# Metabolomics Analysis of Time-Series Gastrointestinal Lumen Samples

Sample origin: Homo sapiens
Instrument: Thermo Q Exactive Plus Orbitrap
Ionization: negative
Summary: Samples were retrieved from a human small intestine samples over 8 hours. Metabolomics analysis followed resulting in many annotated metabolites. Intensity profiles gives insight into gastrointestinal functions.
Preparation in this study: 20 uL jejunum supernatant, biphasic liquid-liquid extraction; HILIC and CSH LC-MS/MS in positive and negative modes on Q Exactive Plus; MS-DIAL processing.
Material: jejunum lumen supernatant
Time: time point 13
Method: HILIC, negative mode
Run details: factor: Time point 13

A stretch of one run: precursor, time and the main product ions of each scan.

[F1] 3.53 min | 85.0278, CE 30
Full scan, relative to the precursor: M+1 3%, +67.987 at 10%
5–20 %: 79.3905 | > 20 %: 85.0280

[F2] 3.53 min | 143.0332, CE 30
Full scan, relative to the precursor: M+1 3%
> 20 %: 143.0348, 134.3670, 101.8873, 101.2408, 99.0434, 90.2010

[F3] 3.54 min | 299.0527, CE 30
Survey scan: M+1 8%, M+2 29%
5–20 %: 87.1246 | > 20 %: 210.0765, 114.0541

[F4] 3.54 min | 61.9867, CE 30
> 20 %: 61.9868

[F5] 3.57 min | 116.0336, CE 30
> 20 %: 99.9242, 98.0233, 89.0129, 72.0437

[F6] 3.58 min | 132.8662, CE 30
≤ 5 %: 124.3975, 112.4439, 87.1916, 80.5345, 78.8735, 72.5763, 51.1521 | > 20 %: 132.8662

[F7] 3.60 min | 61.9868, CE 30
> 20 %: 61.9868

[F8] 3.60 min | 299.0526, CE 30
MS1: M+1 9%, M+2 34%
5–20 %: 94.4392 | > 20 %: 166.0865, 130.6118, 114.0543, 111.7761, 90.5657, 65.8777, 57.5056

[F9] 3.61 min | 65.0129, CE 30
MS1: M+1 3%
≤ 5 %: 59.0818, 56.0017 | > 20 %: 65.0129

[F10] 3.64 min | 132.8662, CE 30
≤ 5 %: 89.3273, 59.5005 | > 20 %: 132.8661

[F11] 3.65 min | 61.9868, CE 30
> 20 %: 61.9867

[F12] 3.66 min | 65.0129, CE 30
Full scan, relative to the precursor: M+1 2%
≤ 5 %: 59.5868 | > 20 %: 65.0129

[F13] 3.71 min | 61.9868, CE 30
> 20 %: 61.9868

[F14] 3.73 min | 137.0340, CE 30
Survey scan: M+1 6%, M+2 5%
5–20 %: 55.0698 | > 20 %: 93.0442

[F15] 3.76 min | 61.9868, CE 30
> 20 %: 61.9867

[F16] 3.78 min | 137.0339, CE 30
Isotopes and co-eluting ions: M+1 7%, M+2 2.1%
≤ 5 %: 87.8693 | 5–20 %: 137.0336 | > 20 %: 93.0442

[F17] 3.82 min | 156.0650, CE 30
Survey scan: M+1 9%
≤ 5 %: 118.0723, 92.0487, 79.9082, 54.0142 | > 20 %: 156.0651

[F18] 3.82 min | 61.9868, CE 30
> 20 %: 61.9867

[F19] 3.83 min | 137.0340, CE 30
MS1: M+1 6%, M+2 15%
5–20 %: 137.0339 | > 20 %: 93.0442

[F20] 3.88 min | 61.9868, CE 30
≤ 5 %: 53.0188 | > 20 %: 61.9867

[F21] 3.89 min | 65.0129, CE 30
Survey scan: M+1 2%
≤ 5 %: 64.0052 | > 20 %: 65.0129

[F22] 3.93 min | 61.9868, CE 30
> 20 %: 61.9867

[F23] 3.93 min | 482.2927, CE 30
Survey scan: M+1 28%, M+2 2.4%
≤ 5 %: 446.2910, 74.0232, 53.5874 | > 20 %: 482.2926

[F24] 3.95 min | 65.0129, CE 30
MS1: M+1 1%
≤ 5 %: 62.7146, 58.4080 | > 20 %: 65.0129

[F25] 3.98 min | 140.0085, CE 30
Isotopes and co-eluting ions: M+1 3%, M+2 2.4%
5–20 %: 118.5368, 56.8321, 52.0142 | > 20 %: 97.0028

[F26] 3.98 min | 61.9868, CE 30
> 20 %: 61.9867

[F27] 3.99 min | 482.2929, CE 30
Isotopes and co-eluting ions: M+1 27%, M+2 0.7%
≤ 5 %: 446.2888, 53.5904, 53.5873 | > 20 %: 482.2926

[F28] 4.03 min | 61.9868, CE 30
> 20 %: 61.9868

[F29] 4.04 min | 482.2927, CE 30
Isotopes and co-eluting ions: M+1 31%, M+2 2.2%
≤ 5 %: 197.4612, 120.5696, 53.5874 | > 20 %: 482.2927

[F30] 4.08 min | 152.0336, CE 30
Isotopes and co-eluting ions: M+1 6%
> 20 %: 152.0336, 108.0438
